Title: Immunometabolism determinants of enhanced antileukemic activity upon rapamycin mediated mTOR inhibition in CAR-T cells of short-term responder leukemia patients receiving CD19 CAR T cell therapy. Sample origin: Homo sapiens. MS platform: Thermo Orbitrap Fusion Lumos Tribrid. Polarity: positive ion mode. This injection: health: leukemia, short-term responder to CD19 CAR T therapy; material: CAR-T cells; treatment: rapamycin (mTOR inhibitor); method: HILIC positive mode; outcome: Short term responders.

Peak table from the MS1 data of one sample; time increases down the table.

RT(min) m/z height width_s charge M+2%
0.08 142.0349 1.2e5 10 - -
0.08 259.9619 1.2e5 6 - -
0.09 158.0125 5.5e5 9 - -
0.09 107.0855 1.9e5 55 - -
0.09 551.6317 1.8e5 29 - -
0.09 426.9529 1.5e5 12 - -
0.09 131.0815 1.2e5 9 - -
0.09 200.9967 1.1e6 16 - -
0.09 121.9661 6.1e5 3 - -
0.09 300.9886 4.3e5 13 - -
0.09 348.0703 3.2e5 12 - -
0.09 148.0604 3.0e5 10 - -
0.09 342.9989 1.5e5 11 - -
0.10 200.0046 2.1e5 11 - -
0.10 268.9984 2.0e5 4 - -
0.10 240.9673 1.9e5 12 - -
0.10 124.0243 1.2e5 10 - -
0.11 139.9879 4.7e5 12 - -
0.11 92.0369 4.6e5 57 - -
0.11 165.9829 3.5e5 22 - -
0.11 183.0616 3.1e5 10 - -
0.11 199.0390 2.3e5 9 - -
0.11 197.0008 1.4e5 13 - -
0.11 199.9990 1.4e5 12 - -
0.11 242.9826 1.2e5 8 - -
0.12 281.9939 9.3e5 11 - -
0.12 81.0447 6.5e5 5 - -
0.12 311.9682 3.7e5 10 - -
0.12 200.0230 3.3e5 12 - -
0.12 154.9774 2.0e5 14 - -
0.12 373.9629 1.9e5 11 - -
0.12 196.0039 1.8e5 13 - -
0.12 355.9523 1.7e5 17 - -
0.12 280.9537 1.6e5 8 - -
0.12 126.9720 1.5e5 29 - -
0.12 107.0604 1.3e5 7 - -
0.12 230.1753 1.2e5 6 - -
0.12 364.2330 1.2e5 24 - -
0.13 141.9834 1.8e5 13 - -
0.13 202.9942 1.8e5 12 - -
0.13 239.9272 1.5e5 9 - -
0.13 154.0049 1.4e5 9 - -
0.14 165.0509 5.7e5 12 - -
0.14 184.0734 1.7e5 11 - -
0.14 193.0064 1.7e5 55 - -
0.14 257.9940 1.3e5 11 - -
0.14 96.0444 1.2e5 54 - -
0.15 396.9789 2.4e5 18 1 -
0.15 258.9779 1.8e5 11 - -
0.15 184.0031 1.2e5 10 - -
0.16 136.0618 1.1e6 5 - -
0.16 103.9553 6.7e5 7 - -
0.16 232.9983 3.1e5 56 - -
0.16 201.9757 1.3e5 17 - -
0.16 368.9822 1.2e5 13 - -
0.17 168.9825 2.8e5 55 - -
0.17 202.0003 1.7e5 9 - -
0.17 163.9684 1.3e5 17 - -
0.18 121.9662 8.2e5 5 - -
0.20 81.0447 7.5e5 17 - -
0.20 103.1310 7.3e5 7 - -
0.20 204.9947 1.3e5 17 - -
0.20 94.0651 1.2e5 29 - -
0.23 196.1261 1.2e5 28 - -
0.26 138.0913 4.9e5 14 - -
0.27 100.0757 7.1e5 5 - -
0.27 123.9643 4.1e5 13 - -
0.27 144.9885 2.1e5 8 - -
0.28 125.0709 3.7e5 56 - -
0.28 144.9888 2.5e5 8 - -
0.29 247.0939 4.3e5 55 - -
0.29 116.1070 2.5e5 65 - -
0.29 214.2530 1.3e5 19 - -
0.29 203.2199 1.2e5 45 - -
0.30 144.9753 2.1e5 11 - -
0.30 199.1805 1.8e5 34 - -
0.31 565.5660 1.2e5 50 - -
0.33 123.9643 4.5e5 2 - -
0.35 121.9662 1.2e6 11 - -
0.35 103.9554 9.9e5 11 - -
0.36 144.9756 2.0e5 16 - -
0.37 100.0757 7.8e5 15 1 -
0.37 139.1230 7.0e5 35 - -
0.37 195.1380 1.3e5 43 - -
0.39 144.9888 2.9e5 8 - -
0.39 111.0553 1.6e5 39 - -
0.41 167.9986 1.1e5 33 - -
0.42 103.1310 8.1e5 4 - -
0.42 337.1427 1.3e5 51 - -
0.43 424.3633 1.5e5 44 - -
0.43 102.1316 1.4e5 9 - -
0.44 81.0447 7.3e5 5 - -
0.46 103.9553 1.3e6 9 - -
0.47 121.9662 1.4e6 12 - -
0.47 230.1400 3.5e5 59 - -
0.47 254.0179 3.0e5 54 - -
0.48 228.0198 6.1e5 55 - -
0.48 237.1123 1.2e5 34 - -
0.50 187.9568 2.0e5 9 - -
0.54 368.4249 1.8e5 62 - -
0.54 360.3624 1.4e5 46 - -
0.55 123.9644 5.9e5 21 - -
0.56 432.2381 1.2e5 46 - -
0.58 211.9973 1.3e5 6 - -
0.58 388.2542 1.3e5 25 - -
0.60 81.0447 9.3e5 7 - -
0.60 144.9756 2.9e5 13 - -
0.60 200.1281 1.3e5 55 - -
0.61 97.0760 5.4e5 44 - -
0.61 99.0553 3.6e5 52 - -
0.61 113.0710 2.9e5 2 - -
0.63 364.1421 1.3e5 26 - -
0.64 100.0757 7.2e5 7 - -
0.64 126.1107 2.8e5 67 - -
0.64 212.1645 1.7e5 55 - -
0.64 137.0709 1.4e5 37 - -
0.65 258.2064 1.5e5 55 - -
0.66 169.9660 1.8e5 52 - -
0.67 144.9876 3.7e5 19 - -
0.67 310.9185 2.6e5 54 - -
0.68 103.1310 9.5e5 12 - -
0.69 198.1489 2.2e5 55 - -
0.69 454.4254 2.1e5 55 - -
0.69 548.3271 1.9e5 29 - -
0.69 109.0760 1.4e5 55 - -
0.69 165.0911 1.4e5 29 - -
0.69 274.1650 1.2e5 39 - -
0.69 238.1439 1.2e5 46 - -
0.70 148.0968 6.5e5 55 - -
0.70 300.2018 1.9e5 59 - -
0.70 97.0396 1.9e5 55 - -
0.70 218.1541 1.5e5 59 - -
0.70 227.0094 1.5e5 26 - -
0.71 121.9662 1.4e6 6 - -
0.71 81.0447 7.0e5 9 - -
0.71 144.9753 2.6e5 9 - -
0.71 208.9987 2.4e5 48 - -
0.71 196.1444 1.6e5 32 - -
0.72 200.2373 1.4e5 44 - -
0.73 294.2065 4.1e5 55 - -
0.73 121.1012 1.8e5 55 - -
0.75 147.9837 1.0e6 58 - -
0.75 250.0253 6.6e5 54 - -
0.75 268.9233 4.2e5 5 - -
0.75 162.0087 3.1e5 52 - -
0.75 146.9870 2.0e5 33 - -
0.75 146.9882 1.9e5 6 - -
0.75 102.1315 1.8e5 12 - -
0.75 290.1602 1.8e5 49 - -
0.75 164.0069 1.6e5 40 - -
0.75 147.0552 1.2e5 55 - -
0.76 139.1230 7.5e5 16 - -
0.76 210.0091 4.6e5 56 - -
0.76 185.9587 3.5e5 47 - -
0.76 141.0910 1.2e5 25 - -
0.76 181.0335 1.2e5 10 - -
0.77 415.2116 3.2e5 55 - -
0.77 290.2692 1.8e5 55 - -
0.77 139.0754 1.6e5 55 - -
0.77 224.1759 1.2e5 51 - -
0.78 100.0757 7.0e5 5 - -
0.79 397.9628 1.9e5 54 - -
0.79 293.2225 1.2e5 15 - -
0.80 166.0975 7.4e5 55 1 -
0.80 211.9932 3.9e5 50 - -
0.81 103.1310 9.7e5 8 - -
0.81 289.2569 4.5e5 55 - -
0.81 330.2639 2.2e5 55 - -
0.81 111.0804 2.0e5 55 - -
0.81 99.0441 1.5e5 54 - -
0.81 180.1020 1.4e5 55 - -
0.81 131.0704 1.2e5 4 - -
0.83 121.9662 1.3e6 4 - -
0.83 277.1911 1.6e5 50 - -
0.84 179.1068 1.3e5 34 - -
0.84 254.1751 1.1e5 55 - -
0.85 100.0757 7.4e5 5 1 -
0.85 102.1308 1.6e5 6 - -
0.85 242.2844 1.2e5 38 - -
0.86 103.1310 1.0e6 2 - -
0.86 109.0648 1.5e5 24 - -
0.86 178.1227 1.3e5 55 - -
0.86 122.0812 1.2e5 49 - -
0.86 272.1858 1.2e5 17 - -
0.87 230.0042 2.2e5 53 - -
0.87 130.0863 2.0e5 55 - -
0.87 137.0961 1.9e5 36 - -
0.87 220.1697 1.8e5 50 - -
0.88 138.0914 5.4e5 55 - -
0.89 272.1503 2.1e5 39 - -
0.92 103.1310 1.1e6 11 - -
0.92 123.9643 7.6e5 13 - -
0.92 191.1543 1.7e5 44 - -
0.92 212.9914 1.5e5 52 - -
0.93 124.0757 2.0e5 55 - -
0.93 213.1131 2.0e5 19 - -
0.93 102.1314 1.6e5 7 - -
0.93 222.1490 1.6e5 47 - -
0.93 531.4074 1.6e5 49 1 -
0.93 197.1284 1.3e5 55 - -
0.93 231.1241 1.2e5 39 - -
0.93 144.9931 1.2e5 5 - -
0.94 492.3235 1.2e6 3 1 -
0.94 419.2347 4.7e5 3 1 -
0.94 165.1134 4.7e5 63 - -
0.94 363.1720 2.8e5 3 - -
0.94 254.0241 1.5e5 4 - -
0.96 100.0757 6.9e5 12 - -
0.97 758.2212 9.1e5 3 1 53
0.97 721.5063 8.2e5 2 1 -
0.97 170.1176 2.6e5 58 - -
0.98 251.1853 2.0e5 54 - -
0.98 698.4982 1.4e6 4 1 -
0.98 281.0510 8.7e5 3 - -
0.98 105.9535 8.2e5 8 - -
0.98 248.0590 7.7e5 7 - -
0.98 415.0369 6.8e5 3 - -
0.98 322.0778 6.4e5 5 - -
0.98 659.2869 4.8e5 6 - -
0.98 445.1200 4.7e5 8 1 -
0.98 266.9250 3.8e5 8 - -
0.98 626.2152 2.8e5 2 - -
0.98 308.0259 2.0e5 5 - -
0.98 256.1754 1.9e5 5 - -
0.98 127.1230 1.7e5 2 - -
0.98 413.3259 1.6e5 3 - -
0.99 299.0620 1.1e6 6 1 -
0.99 123.9643 8.6e5 10 - -
0.99 612.1618 7.2e5 3 - -
0.99 393.0862 6.2e5 3 - -
0.99 145.9792 4.2e5 14 - -
0.99 614.1597 3.7e5 3 - -
0.99 670.4683 3.6e5 4 - -
0.99 359.0284 2.8e5 3 - -
0.99 163.5823 2.7e5 5 - -
0.99 163.5858 2.5e5 3 - -
0.99 233.9150 2.4e5 14 - -
0.99 235.9132 2.2e5 4 - -
0.99 108.0808 1.5e5 53 - -
1.00 72.7046 1.5e6 5 - -
1.00 70.9230 1.4e6 4 - -
1.00 371.1011 1.4e6 6 1 25
1.00 72.8148 9.6e5 5 - -
1.00 70.9242 7.0e5 4 - -
1.00 391.2842 4.9e5 5 - -
1.00 72.8161 4.5e5 5 - -
1.00 521.1172 3.9e5 4 - -
1.00 678.3315 3.3e5 3 - -
1.00 628.1943 3.3e5 6 - -
1.00 337.0238 3.2e5 6 - -
1.00 159.3256 3.0e5 5 - -
1.00 149.0234 2.8e5 8 - -
1.00 462.1467 2.7e5 4 - -
1.00 526.4310 2.0e5 7 - -
1.00 452.3944 1.5e5 14 - -
1.01 71.0345 2.3e5 5 - -
1.01 710.3948 2.0e5 3 - -
1.01 538.1419 1.9e5 4 - -
1.02 297.0827 5.0e5 7 - -
1.02 554.1756 3.4e5 7 - -
1.02 539.2564 2.0e5 2 - -
1.03 548.3005 1.4e6 4 1 -
1.03 421.2844 4.2e5 4 - -
1.03 589.3268 2.8e5 4 - -
1.04 223.0638 1.0e6 5 - -
1.04 741.3998 8.5e5 3 1 -
1.04 263.1279 8.0e5 3 - -
1.04 429.0886 7.1e5 8 - -
1.04 385.3465 6.6e5 3 1 -
1.04 457.3036 5.1e5 3 - -
1.04 579.1670 4.3e5 3 - -
1.04 163.0753 4.2e5 3 - -
1.04 547.2686 4.1e5 2 - -
1.04 564.2951 3.9e5 3 - -
1.04 596.1933 2.4e5 3 - -
1.04 211.9929 2.3e5 7 - -
1.05 299.1620 1.3e6 3 - -
1.05 267.1227 9.7e5 3 - -
1.05 670.3267 9.6e5 3 1 -
1.05 323.1854 9.1e5 3 - -
1.05 647.4582 7.4e5 3 1 -
1.05 653.3000 7.2e5 3 - -
1.05 253.0204 7.0e5 4 - -
1.05 413.1959 5.7e5 6 - -
1.05 115.0753 5.0e5 5 - -
1.05 627.2844 4.7e5 3 - -
1.05 383.3306 4.3e5 5 - -
1.05 228.2323 4.1e5 6 - -
1.05 449.1492 4.1e5 4 - -
1.05 330.2640 2.3e5 6 - -
1.05 220.1696 2.0e5 6 - -
1.05 221.1174 2.0e5 6 - -
1.05 193.1224 1.6e5 6 - -
1.06 628.6023 1.1e6 3 1 -
1.06 646.6130 8.6e5 3 1 -
1.06 602.5871 6.9e5 3 - -
1.06 620.5970 5.7e5 2 - -
1.06 427.2354 5.5e5 2 - -
1.06 690.3074 4.3e5 3 - -
1.06 271.0144 3.8e5 10 - -
1.06 689.4248 3.8e5 2 - -
1.06 447.0995 2.8e5 4 - -
1.06 147.9773 2.2e5 5 - -
1.06 168.9826 1.5e5 4 - -
1.07 81.0698 1.4e6 2 - -
1.07 109.1011 1.2e6 2 - -
1.07 398.3416 1.2e6 3 - -
1.07 540.5330 1.1e6 3 1 -
1.07 439.3396 9.0e5 3 - -
1.07 256.2272 7.5e5 2 - -
1.07 199.1931 5.3e5 2 - -
1.07 548.5397 5.3e5 3 - -
1.07 546.5243 5.1e5 3 - -
1.07 237.1850 4.7e5 4 - -
1.07 272.2221 4.4e5 3 - -
1.07 340.3576 4.2e5 3 - -
1.07 156.1383 4.0e5 8 - -
1.07 180.1747 3.5e5 2 - -
1.07 274.2741 3.4e5 68 - -
1.07 395.2427 3.4e5 3 - -
1.07 142.1227 3.0e5 4 - -
1.07 135.1168 2.9e5 4 - -
1.07 671.4152 2.6e5 3 - -
1.07 357.0671 2.2e5 8 - -
1.07 169.0860 2.0e5 5 - -
1.07 181.1223 1.8e5 5 - -
1.07 147.0803 1.6e5 3 - -
1.08 492.4774 1.4e6 3 - -
1.08 181.1587 1.3e6 3 - -
1.08 211.1693 1.2e6 3 - -
1.08 518.4930 1.2e6 3 1 -
1.08 193.1587 1.1e6 3 - -
1.08 158.1540 1.0e6 4 - -
1.08 543.3426 1.0e6 2 1 -
1.08 227.1643 9.9e5 3 - -
1.08 284.2950 9.7e5 3 - -
1.08 254.2115 9.3e5 3 - -
1.08 149.0961 9.2e5 3 - -
1.08 509.2799 8.9e5 5 1 -
1.08 368.3157 8.1e5 4 - -
1.08 175.1482 7.7e5 3 - -
1.08 536.5036 7.6e5 3 - -
1.08 131.0855 7.5e5 3 - -
1.08 510.4878 6.9e5 2 1 -
1.08 123.1168 6.6e5 6 - -
1.08 97.0648 6.1e5 11 - -
1.08 506.4930 5.6e5 2 - -
1.08 128.1070 5.6e5 3 - -
1.08 121.1012 5.5e5 6 - -
1.08 147.1169 5.5e5 3 - -
1.08 245.1749 5.2e5 3 - -
1.08 351.1802 4.8e5 2 - -
1.08 111.0804 4.7e5 5 - -
1.08 393.2863 4.5e5 2 - -
1.08 93.0699 4.4e5 4 - -
1.08 123.0998 4.4e5 68 - -
1.08 149.1325 4.4e5 3 - -
1.08 192.1509 4.1e5 2 - -
1.08 405.1590 3.8e5 3 - -
1.08 171.1016 3.8e5 2 - -
1.08 566.5499 3.8e5 3 - -
1.08 321.3152 3.6e5 2 - -
1.08 127.0754 3.5e5 3 - -
1.08 722.4469 3.3e5 3 - -
1.08 282.2792 3.3e5 6 - -
1.08 87.0440 3.1e5 8 - -
1.08 421.1182 3.1e5 2 - -
1.08 247.0938 3.0e5 8 - -
1.08 210.1853 3.0e5 8 - -
1.08 262.2530 2.6e5 2 - -
1.08 109.0648 2.3e5 3 - -
1.08 145.1012 2.3e5 6 - -
1.08 99.0441 2.3e5 9 - -
1.08 571.2217 1.6e5 2 - -
1.08 139.0755 1.5e5 8 - -
1.09 337.2011 1.0e6 2 - -
1.09 256.2636 1.0e6 4 1 -
1.09 394.3524 3.9e5 7 - -
1.09 189.1123 3.5e5 3 - -
1.09 153.0911 2.9e5 6 - -
1.09 249.2062 2.2e5 2 - -
1.09 195.1379 2.0e5 6 - -
1.10 192.1383 1.5e6 3 - -
1.10 249.2578 1.4e6 3 - -
1.10 80.0494 8.5e5 7 - -
1.10 529.2771 5.9e5 4 - -
1.10 97.1012 5.2e5 3 - -
1.10 369.3365 5.2e5 3 - -
1.10 397.3314 5.1e5 5 - -
1.10 137.1325 4.3e5 3 - -
1.10 387.3471 4.2e5 3 - -
1.10 400.3059 3.7e5 3 - -
1.10 471.3678 3.4e5 3 - -
1.10 83.0855 3.3e5 2 - -
1.10 268.1393 2.7e5 2 - -
1.10 380.3356 2.5e5 3 - -
1.10 371.3155 2.4e5 3 - -
1.10 297.2792 2.0e5 2 - -
1.11 159.0804 8.6e5 4 - -
1.11 411.3471 6.6e5 3 - -
